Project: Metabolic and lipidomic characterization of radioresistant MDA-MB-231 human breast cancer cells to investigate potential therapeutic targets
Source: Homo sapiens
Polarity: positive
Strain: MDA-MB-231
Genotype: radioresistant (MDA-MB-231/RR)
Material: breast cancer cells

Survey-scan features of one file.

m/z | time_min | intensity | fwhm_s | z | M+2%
600.7 | 1.44 | 2.2e4 | 4 | - | -
670.8 | 1.44 | 2.1e4 | 6 | - | -
688.2 | 1.44 | 2.0e4 | 4 | - | -
628.1 | 1.44 | 1.9e4 | 5 | - | -
718.9 | 1.44 | 1.9e4 | 1 | - | -
808.5 | 1.44 | 2.0e4 | 8 | 1 | -
611.9 | 1.44 | 3.0e4 | 12 | - | -
1034.9 | 1.44 | 2.5e4 | 6 | - | -
734.7 | 1.44 | 2.5e4 | 1 | - | -
1056.2 | 1.44 | 1.9e4 | 6 | - | -
594.4 | 1.44 | 3.9e4 | 2 | - | -
774.9 | 1.44 | 3.0e4 | 20 | - | -
822.8 | 1.44 | 2.4e4 | 9 | - | -
759.7 | 1.44 | 2.3e4 | 1 | - | -
704.5 | 1.44 | 2.3e4 | 10 | 1 | -
748.5 | 1.44 | 2.0e4 | 5 | - | -
784.9 | 1.45 | 3.1e4 | 8 | - | -
1014.6 | 1.45 | 3.1e4 | 3 | - | -
831.7 | 1.45 | 2.7e4 | 7 | - | -
625.9 | 1.45 | 2.6e4 | 7 | - | -
1033.7 | 1.45 | 2.1e4 | 2 | - | -
815.1 | 1.45 | 3.5e4 | 17 | - | -
895.2 | 1.45 | 3.2e4 | 4 | - | -
1168.4 | 1.45 | 2.2e4 | 10 | - | -
639.4 | 1.45 | 2.0e4 | 4 | - | -
1037.3 | 1.45 | 2.9e4 | 3 | 1 | -
789.8 | 1.45 | 2.9e4 | 2 | - | -
896.8 | 1.45 | 2.7e4 | 4 | 1 | -
821.3 | 1.45 | 2.4e4 | 5 | - | -
624.2 | 1.45 | 2.4e4 | 3 | - | -
623.3 | 1.45 | 2.2e4 | 17 | - | -
826.2 | 1.45 | 1.9e4 | 3 | - | -
576.5 | 1.45 | 3.1e4 | 15 | - | -
685.9 | 1.45 | 2.4e4 | 3 | - | -
813.3 | 1.45 | 2.0e4 | 9 | - | -
750.4 | 1.45 | 1.9e4 | 3 | - | -
785.1 | 1.45 | 2.9e4 | 8 | - | -
831.8 | 1.45 | 2.4e4 | 2 | - | -
480.6 | 1.45 | 1.9e4 | 3 | - | -
590.8 | 1.46 | 2.8e4 | 3 | - | -
